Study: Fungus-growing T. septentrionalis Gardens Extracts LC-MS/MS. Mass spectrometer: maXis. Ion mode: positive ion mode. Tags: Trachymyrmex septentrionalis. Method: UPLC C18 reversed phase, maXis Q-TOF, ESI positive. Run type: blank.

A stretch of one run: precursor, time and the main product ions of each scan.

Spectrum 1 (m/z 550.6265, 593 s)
<moz>187.0033 192.9758 193.0164 203.9756 204.9720 239.1324 252.8711 282.3110 296.9658 305.0359 305.1407 306.1456 382.1291 384.1362 414.7183 475.3188 488.0957 494.9855 498.4506 507.3577 548.4700 550.6221</moz>
<I>121 144 169 149 109 102 66 90 100 74 202 144 97 103 53 87 100 56 90 78 137 999</I>

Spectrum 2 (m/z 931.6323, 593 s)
<moz>125.9605 173.0802 255.1574 313.2797 319.2108 423.4126 431.1047 433.0784 511.3968 526.4051 589.3675 591.3640 617.5333 644.9284 717.0132 720.2269 760.6180 763.0574 763.5070 784.9277 788.6089 794.5617 807.0238 807.6489 812.5629 865.9667 867.0266 871.0018 875.6949 875.7379 876.6981 901.6019 902.5662 916.1450 929.2017 931.6428</moz>
<I>179 128 143 83 120 213 179 90 149 94 143 113 124 90 162 81 111 124 126 81 128 94 222 139 92 96 152 87 181 143 199 158 111 77 478 999</I>

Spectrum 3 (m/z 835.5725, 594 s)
<moz>158.1194 196.1100 239.1639 257.0149 273.2007 297.2708 325.1700 355.0968 384.8842 398.3228 470.2517 498.7151 571.3787 617.4666 663.4833 667.0992 677.5048 700.0967 704.2608 706.5084 711.4774 731.9338 774.0228 774.9461 777.5605 785.4109 786.0253 795.0345 831.5592 832.6486 833.5529 835.5731</moz>
<I>108 108 113 120 113 96 143 185 91 145 80 128 66 93 166 101 88 93 55 123 58 53 66 65 115 63 108 85 125 50 85 999</I>

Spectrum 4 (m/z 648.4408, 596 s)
<moz>125.1330 227.1786 273.0650 275.1313 285.0044 295.0221 340.8440 365.1202 401.0465 417.2524 429.2892 448.3741 466.1493 483.1631 529.3078 540.9969 552.2841 565.4096 582.9670 587.5610 614.1404 628.7998 630.5942 637.9196 646.3741 646.5394 646.6584 648.4424</moz>
<I>58 83 51 126 117 82 47 91 65 50 101 68 82 78 67 67 71 64 100 98 37 83 74 45 127 78 77 999</I>

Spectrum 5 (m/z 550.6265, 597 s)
<moz>119.0859 176.1192 193.0093 227.8601 259.9901 269.1513 301.1790 305.1321 310.1639 321.1297 339.1643 353.3168 381.0476 393.4379 411.9695 429.0788 511.7746 533.4503 548.0488 550.6296</moz>
<I>133 102 110 137 142 79 63 148 108 88 47 91 95 53 105 102 41 54 55 999</I>

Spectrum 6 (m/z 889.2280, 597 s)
<moz>148.0737 149.0442 150.0460 162.9979 167.0567 190.9018 207.0339 222.0902 225.0437 227.0491 239.0916 240.0961 273.2210 281.0497 282.0441 299.0587 304.7811 324.9809 341.0181 342.0107 355.0695 356.0876 357.0670 359.0269 360.0167 362.0294 398.9394 401.9735 415.0544 420.0013 429.0892 430.0923 431.0861 463.0911 490.0484 589.3948</moz>
<I>126 688 195 133 521 128 242 260 339 181 639 128 177 662 132 492 149 126 659 214 786 277 309 771 253 140 130 284 184 139 999 186 146 204 133 184</I>

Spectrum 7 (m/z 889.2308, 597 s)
<moz>147.0624 149.0464 167.0553 168.0607 221.0864 222.0950 223.0721 224.0691 225.0399 225.0948 226.0312 239.0929 267.0002 281.0531 283.0524 285.0069 286.0173 299.0618 300.0659 328.9563 341.0171 342.0257 343.0136 344.9836 345.9711 355.0695 356.0775 357.0636 359.0367 360.0291 400.9770 401.9938 415.0326 418.9173 429.0870 430.0927</moz>
<I>157 347 289 130 738 137 131 201 739 185 327 151 258 384 208 267 130 506 175 147 312 363 168 147 170 999 406 397 755 426 307 130 168 156 429 568</I>

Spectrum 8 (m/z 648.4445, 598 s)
<moz>179.0665 232.0540 243.8529 281.2665 282.0620 290.1324 309.2071 349.1338 375.1873 388.9859 410.9408 423.1328 429.2775 430.3009 456.0329 480.7539 486.1771 519.5248 548.1032 558.4263 581.9865 587.1613 598.2416 606.9918 622.0425 632.5908 642.8448 645.0444 645.5437 646.3030 646.5797 646.9423 648.4380</moz>
<I>70 68 55 45 86 75 124 65 74 37 63 59 64 49 100 68 55 41 61 44 66 51 52 54 52 47 48 43 35 52 70 87 999</I>

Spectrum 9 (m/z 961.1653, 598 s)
<moz>107.9656 219.1766 265.1046 287.0680 347.0807 349.3378 416.9948 429.2839 443.4160 447.2068 517.0515 550.7770 561.1276 562.4893 648.7778 735.4679 790.1180 798.1029 843.9059 877.7330 892.7241 900.4808 905.7742 923.0161 955.0740 959.6320 961.1641</moz>
<I>139 107 148 116 126 67 67 107 156 105 133 181 63 156 57 122 99 76 131 122 169 74 89 74 76 331 999</I>

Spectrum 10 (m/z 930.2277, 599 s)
<moz>223.0651 256.1715 268.9897 282.0556 285.0074 299.0577 302.0518 317.1898 331.2053 342.0215 342.9922 343.0152 355.0715 356.0710 357.0763 358.0746 359.0363 360.0271 362.0340 371.0975 372.1023 373.0914 375.0951 417.0380 418.0424 429.0876 431.0903 432.0893 433.1048 445.1496 446.1103 850.0716 870.8401 876.5456 883.5353 930.2274</moz>
<I>100 39 33 41 33 110 74 38 47 52 36 43 325 297 215 130 60 128 58 53 121 86 40 50 37 120 134 69 63 41 48 33 37 35 38 999</I>

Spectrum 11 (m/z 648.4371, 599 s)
<moz>117.0802 162.9960 166.1752 203.1621 233.1683 250.9131 315.9979 355.0659 417.2489 429.2682 434.4299 487.3402 497.0269 549.5007 559.0216 578.4902 583.9310 600.9328 613.3995 622.0198 641.5183 644.4728 645.5986 646.2091 646.9312 648.4448</moz>
<I>135 72 62 102 59 61 99 53 46 60 57 96 91 71 50 59 85 60 66 53 42 57 83 56 99 999</I>

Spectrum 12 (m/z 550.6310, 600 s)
<moz>115.9602 209.1465 218.8762 230.0373 245.1088 257.0110 265.9476 267.1500 281.0459 287.1127 298.3557 307.1862 338.3368 369.2219 385.1878 428.0451 463.2165 467.9534 494.9933 546.3228 548.0577 548.1039 549.0388 550.6243</moz>
<I>69 77 90 93 149 99 85 108 130 71 120 104 117 82 63 63 57 93 51 90 70 73 48 999</I>
